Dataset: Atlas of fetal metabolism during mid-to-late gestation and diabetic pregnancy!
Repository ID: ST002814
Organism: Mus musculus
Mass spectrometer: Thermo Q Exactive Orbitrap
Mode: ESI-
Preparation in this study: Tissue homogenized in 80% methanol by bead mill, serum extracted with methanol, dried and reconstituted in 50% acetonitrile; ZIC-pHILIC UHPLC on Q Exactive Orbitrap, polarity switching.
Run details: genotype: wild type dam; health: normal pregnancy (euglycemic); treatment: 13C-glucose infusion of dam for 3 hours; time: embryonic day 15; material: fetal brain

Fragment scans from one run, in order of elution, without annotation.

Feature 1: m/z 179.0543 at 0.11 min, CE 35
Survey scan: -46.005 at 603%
msms <- data.frame(mz = c(68.0387, 84.0460, 87.0072, 179.0556),
  intensity = c(61, 69, 88, 100))

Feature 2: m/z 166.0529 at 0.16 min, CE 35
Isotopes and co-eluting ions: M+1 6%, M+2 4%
msms <- data.frame(mz = c(68.9943, 79.9558, 80.9636, 122.9662, 166.0528),
  intensity = c(4, 34, 2, 1, 100))

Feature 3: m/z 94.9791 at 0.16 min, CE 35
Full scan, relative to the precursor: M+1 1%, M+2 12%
msms <- data.frame(mz = c(76.9685, 94.9790),
  intensity = c(100, 81))

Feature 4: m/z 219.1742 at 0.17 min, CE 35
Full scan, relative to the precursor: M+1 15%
msms <- data.frame(mz = c(219.0895, 219.1288, 219.1743, 219.2093, 219.2458, 219.2692),
  intensity = c(2, 1, 100, 2, 1, 1))

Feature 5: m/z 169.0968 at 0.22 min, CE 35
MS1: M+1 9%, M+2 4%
msms <- data.frame(mz = c(52.9010, 71.0124, 125.0958, 134.9288, 169.0968),
  intensity = c(2, 4, 5, 3, 100))

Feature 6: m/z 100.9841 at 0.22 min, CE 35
msms <- data.frame(mz = c(56.9943, 60.9916, 61.9869, 99.0412),
  intensity = c(100, 56, 4, 8))

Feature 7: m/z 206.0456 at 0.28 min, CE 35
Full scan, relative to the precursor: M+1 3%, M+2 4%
msms <- data.frame(mz = c(79.9558, 166.0529),
  intensity = c(7, 100))

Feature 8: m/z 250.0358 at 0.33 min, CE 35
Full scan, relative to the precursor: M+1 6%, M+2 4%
msms <- data.frame(mz = c(166.0529),
  intensity = c(100))

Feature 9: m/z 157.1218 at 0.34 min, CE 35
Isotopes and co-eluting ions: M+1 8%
msms <- data.frame(mz = c(90.9697, 113.0594, 157.1219),
  intensity = c(15, 8, 100))

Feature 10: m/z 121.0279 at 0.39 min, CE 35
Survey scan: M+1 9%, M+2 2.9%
msms <- data.frame(mz = c(52.4578, 54.7152, 63.1759, 72.5953, 79.9559, 100.5096, 101.0550, 121.0278),
  intensity = c(11, 12, 12, 12, 20, 13, 17, 100))

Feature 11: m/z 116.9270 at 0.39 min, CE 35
msms <- data.frame(mz = c(60.9916, 70.9425, 72.9682, 73.0279, 99.9242, 116.9269),
  intensity = c(71, 4, 33, 54, 15, 100))

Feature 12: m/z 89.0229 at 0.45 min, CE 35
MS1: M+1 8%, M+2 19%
msms <- data.frame(mz = c(68.9446, 73.9325, 89.0229),
  intensity = c(4, 5, 100))

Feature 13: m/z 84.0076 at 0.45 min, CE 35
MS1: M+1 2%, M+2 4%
msms <- data.frame(mz = c(50.4353, 51.7709),
  intensity = c(100, 98))

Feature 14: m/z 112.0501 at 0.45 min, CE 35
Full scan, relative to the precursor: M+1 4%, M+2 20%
msms <- data.frame(mz = c(68.9944, 82.4463, 85.0123, 89.6787, 93.1456, 112.0502),
  intensity = c(32, 5, 4, 4, 4, 100))

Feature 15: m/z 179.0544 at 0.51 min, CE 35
msms <- data.frame(mz = c(66.9793, 72.9917, 90.9224, 179.0544),
  intensity = c(58, 58, 66, 100))

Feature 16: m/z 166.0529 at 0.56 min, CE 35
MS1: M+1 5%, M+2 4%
msms <- data.frame(mz = c(68.9942, 79.9558, 80.9636, 166.0528),
  intensity = c(5, 37, 3, 100))

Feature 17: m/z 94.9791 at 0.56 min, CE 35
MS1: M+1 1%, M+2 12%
msms <- data.frame(mz = c(76.9685, 94.9790),
  intensity = c(100, 81))

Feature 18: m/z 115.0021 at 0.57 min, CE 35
msms <- data.frame(mz = c(59.0123, 68.9943, 71.0123, 71.0490, 112.9655, 115.0024),
  intensity = c(5, 7, 100, 7, 4, 10))

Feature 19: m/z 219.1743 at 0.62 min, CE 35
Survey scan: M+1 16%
msms <- data.frame(mz = c(219.0833, 219.1157, 219.1396, 219.1743, 219.2179, 219.2540),
  intensity = c(1, 1, 1, 100, 1, 1))

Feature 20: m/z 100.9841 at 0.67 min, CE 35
msms <- data.frame(mz = c(56.9944, 60.9916, 99.0413),
  intensity = c(100, 55, 5))

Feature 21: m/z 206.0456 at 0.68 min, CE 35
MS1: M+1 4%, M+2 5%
msms <- data.frame(mz = c(79.9556, 166.0529),
  intensity = c(6, 100))

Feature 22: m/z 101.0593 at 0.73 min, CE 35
msms <- data.frame(mz = c(56.9944, 60.9916, 61.9869, 73.0280, 99.0413, 101.0592),
  intensity = c(100, 59, 11, 3, 7, 75))

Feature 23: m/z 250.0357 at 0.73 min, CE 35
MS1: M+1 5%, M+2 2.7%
msms <- data.frame(mz = c(166.0528),
  intensity = c(100))

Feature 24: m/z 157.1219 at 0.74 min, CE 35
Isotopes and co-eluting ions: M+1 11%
msms <- data.frame(mz = c(69.0776, 90.9698, 111.9710, 113.0594, 117.9247, 157.1220),
  intensity = c(2, 12, 3, 16, 3, 100))

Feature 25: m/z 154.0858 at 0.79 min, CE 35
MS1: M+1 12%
msms <- data.frame(mz = c(85.0027, 96.9318, 110.0595, 127.0248, 140.9573, 154.0859),
  intensity = c(9, 9, 13, 26, 9, 100))

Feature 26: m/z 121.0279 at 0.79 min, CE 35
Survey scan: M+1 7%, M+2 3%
msms <- data.frame(mz = c(52.0319, 58.9464, 79.9558, 93.0329, 121.0279),
  intensity = c(11, 9, 15, 14, 100))

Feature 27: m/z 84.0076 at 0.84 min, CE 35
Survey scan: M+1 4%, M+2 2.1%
msms <- data.frame(mz = c(65.6517, 76.5666, 78.3145),
  intensity = c(96, 82, 100))

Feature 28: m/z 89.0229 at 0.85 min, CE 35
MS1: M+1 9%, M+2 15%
msms <- data.frame(mz = c(56.9713, 73.0098, 83.0719, 86.8980, 89.0229),
  intensity = c(4, 7, 5, 5, 100))

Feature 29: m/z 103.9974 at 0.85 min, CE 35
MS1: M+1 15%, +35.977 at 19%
msms <- data.frame(mz = c(58.5573, 60.0077, 64.4451, 68.2099, 68.7340),
  intensity = c(5, 100, 5, 7, 7))

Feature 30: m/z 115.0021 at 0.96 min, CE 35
msms <- data.frame(mz = c(58.0157, 59.0123, 68.9942, 71.0123, 71.0488, 89.0799, 115.0023),
  intensity = c(3, 3, 15, 100, 5, 3, 7))

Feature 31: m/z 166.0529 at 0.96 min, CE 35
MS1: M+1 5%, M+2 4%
msms <- data.frame(mz = c(68.9942, 79.9558, 80.9637, 122.9662, 166.0528),
  intensity = c(5, 32, 3, 1, 100))

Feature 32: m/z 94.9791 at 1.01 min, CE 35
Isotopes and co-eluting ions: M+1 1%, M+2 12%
msms <- data.frame(mz = c(76.9685, 94.9790),
  intensity = c(100, 84))

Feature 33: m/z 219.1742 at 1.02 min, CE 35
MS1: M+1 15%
msms <- data.frame(mz = c(219.0943, 219.1744, 219.2100, 219.2670),
  intensity = c(1, 100, 1, 1))

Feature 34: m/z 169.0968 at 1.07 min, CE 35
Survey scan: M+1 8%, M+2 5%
msms <- data.frame(mz = c(71.0122, 123.9903, 125.0958, 142.1221, 169.0968),
  intensity = c(5, 2, 3, 3, 100))

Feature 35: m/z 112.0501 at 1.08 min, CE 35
msms <- data.frame(mz = c(68.9943, 81.9131, 112.0502),
  intensity = c(46, 5, 100))

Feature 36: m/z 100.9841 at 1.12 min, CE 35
msms <- data.frame(mz = c(56.9944, 60.9916, 99.0411),
  intensity = c(100, 51, 8))

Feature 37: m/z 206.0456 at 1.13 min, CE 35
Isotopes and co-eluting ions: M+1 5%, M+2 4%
msms <- data.frame(mz = c(79.9557, 166.0529),
  intensity = c(6, 100))

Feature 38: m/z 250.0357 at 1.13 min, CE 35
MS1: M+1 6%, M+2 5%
msms <- data.frame(mz = c(166.0529),
  intensity = c(100))

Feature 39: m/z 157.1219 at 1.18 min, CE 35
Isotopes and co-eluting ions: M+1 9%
msms <- data.frame(mz = c(72.0416, 90.9696, 113.0592, 120.0747, 157.1220),
  intensity = c(2, 18, 11, 3, 100))

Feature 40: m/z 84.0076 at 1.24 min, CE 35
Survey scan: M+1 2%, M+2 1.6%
msms <- data.frame(mz = c(53.7193, 55.9625, 58.7484, 59.7801, 78.4316),
  intensity = c(90, 100, 87, 95, 87))

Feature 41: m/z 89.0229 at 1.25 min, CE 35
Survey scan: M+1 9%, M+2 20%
msms <- data.frame(mz = c(51.4596, 67.4248, 74.9315, 82.4749, 89.0229),
  intensity = c(4, 4, 4, 4, 100))

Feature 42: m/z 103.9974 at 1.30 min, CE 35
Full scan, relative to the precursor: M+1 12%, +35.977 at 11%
msms <- data.frame(mz = c(56.2936, 60.0077, 68.3643, 83.4584, 86.9316, 91.2749),
  intensity = c(5, 100, 5, 5, 5, 6))

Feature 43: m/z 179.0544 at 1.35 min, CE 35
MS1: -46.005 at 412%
msms <- data.frame(mz = c(51.9729, 56.0849, 67.0219, 87.0073, 161.0435, 179.0555),
  intensity = c(63, 55, 56, 71, 92, 100))

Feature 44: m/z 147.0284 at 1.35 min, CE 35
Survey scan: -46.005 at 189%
msms <- data.frame(mz = c(53.3554, 65.1262, 73.0521, 73.3521, 81.6572, 83.5604, 87.3998, 132.3565, 133.6150, 147.0276),
  intensity = c(39, 43, 45, 44, 46, 49, 46, 50, 61, 100))

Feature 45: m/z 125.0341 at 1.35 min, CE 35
msms <- data.frame(mz = c(61.2303, 91.3438, 92.4872, 99.0910, 125.0345),
  intensity = c(57, 63, 64, 54, 100))

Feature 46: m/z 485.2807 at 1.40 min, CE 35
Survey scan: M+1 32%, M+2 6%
msms <- data.frame(mz = c(53.9185, 53.9214, 485.2804),
  intensity = c(1, 5, 100))

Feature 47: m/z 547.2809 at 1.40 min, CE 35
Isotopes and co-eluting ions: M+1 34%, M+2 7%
msms <- data.frame(mz = c(53.9214, 485.2807),
  intensity = c(5, 100))

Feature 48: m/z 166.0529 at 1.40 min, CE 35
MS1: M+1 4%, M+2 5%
msms <- data.frame(mz = c(68.9943, 79.9558, 80.9636, 166.0528),
  intensity = c(6, 37, 3, 100))

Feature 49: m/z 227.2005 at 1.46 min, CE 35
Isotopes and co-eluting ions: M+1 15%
msms <- data.frame(mz = c(227.1185, 227.1528, 227.2006, 227.2376),
  intensity = c(1, 1, 100, 1))

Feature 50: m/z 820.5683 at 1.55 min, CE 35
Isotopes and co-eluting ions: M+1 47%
msms <- data.frame(mz = c(78.9574, 124.9993, 152.9944, 163.0150, 179.0099, 253.2161, 255.2318, 281.2474, 282.2510),
  intensity = c(22, 48, 10, 7, 8, 6, 89, 100, 4))

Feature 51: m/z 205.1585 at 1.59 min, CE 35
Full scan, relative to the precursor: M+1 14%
msms <- data.frame(mz = c(205.0747, 205.1187, 205.1584, 205.1802, 205.1895, 205.2312),
  intensity = c(1, 1, 100, 1, 1, 1))

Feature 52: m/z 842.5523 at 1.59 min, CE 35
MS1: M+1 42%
msms <- data.frame(mz = c(78.9574, 124.9993, 152.9943, 165.0907, 179.0100, 181.0258, 253.2163, 255.2319, 259.2420, 279.2318, 303.2318, 317.2473),
  intensity = c(15, 19, 12, 3, 4, 3, 4, 100, 5, 4, 38, 3))

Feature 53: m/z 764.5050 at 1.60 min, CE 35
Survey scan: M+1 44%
msms <- data.frame(mz = c(78.9575, 124.9993, 152.9945, 163.0150, 179.0100, 181.0257, 225.1848, 227.2005, 253.2162, 255.2319, 281.2475, 303.2318),
  intensity = c(26, 51, 9, 7, 9, 3, 10, 100, 90, 13, 10, 6))

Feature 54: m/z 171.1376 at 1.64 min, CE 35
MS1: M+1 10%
msms <- data.frame(mz = c(96.9583, 127.0750, 171.1375),
  intensity = c(1, 1, 100))

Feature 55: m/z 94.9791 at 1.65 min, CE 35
msms <- data.frame(mz = c(76.9685, 94.9790),
  intensity = c(100, 84))

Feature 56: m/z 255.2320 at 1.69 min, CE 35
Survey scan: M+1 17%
msms <- data.frame(mz = c(255.1378, 255.2319, 255.2799, 255.2855),
  intensity = c(1, 100, 1, 1))

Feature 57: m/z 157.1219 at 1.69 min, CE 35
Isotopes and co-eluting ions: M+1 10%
msms <- data.frame(mz = c(113.0590, 157.1219),
  intensity = c(1, 100))

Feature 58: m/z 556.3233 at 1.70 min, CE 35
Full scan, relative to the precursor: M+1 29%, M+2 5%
msms <- data.frame(mz = c(78.9575, 96.9681, 110.9838, 111.9552, 124.9993, 151.0154, 152.9943, 163.0150, 171.0050, 179.0100, 180.0179, 255.2319, 409.2345, 464.2766),
  intensity = c(36, 6, 3, 5, 23, 3, 70, 4, 3, 4, 10, 100, 7, 3))

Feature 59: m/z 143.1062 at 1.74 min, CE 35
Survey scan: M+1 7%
msms <- data.frame(mz = c(143.0635, 143.1062, 143.1551),
  intensity = c(1, 100, 1))

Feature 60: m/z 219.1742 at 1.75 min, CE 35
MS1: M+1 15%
msms <- data.frame(mz = c(219.0929, 219.1294, 219.1743, 219.2091, 219.2680),
  intensity = c(1, 1, 100, 2, 1))

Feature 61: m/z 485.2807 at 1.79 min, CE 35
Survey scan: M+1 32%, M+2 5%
msms <- data.frame(mz = c(53.9185, 53.9214, 469.2522, 485.2807),
  intensity = c(1, 5, 1, 100))

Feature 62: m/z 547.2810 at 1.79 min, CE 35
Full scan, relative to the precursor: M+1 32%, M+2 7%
msms <- data.frame(mz = c(53.9214, 485.2805),
  intensity = c(5, 100))

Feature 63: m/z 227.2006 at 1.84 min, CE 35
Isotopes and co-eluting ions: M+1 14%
msms <- data.frame(mz = c(209.1649, 227.2006),
  intensity = c(1, 100))
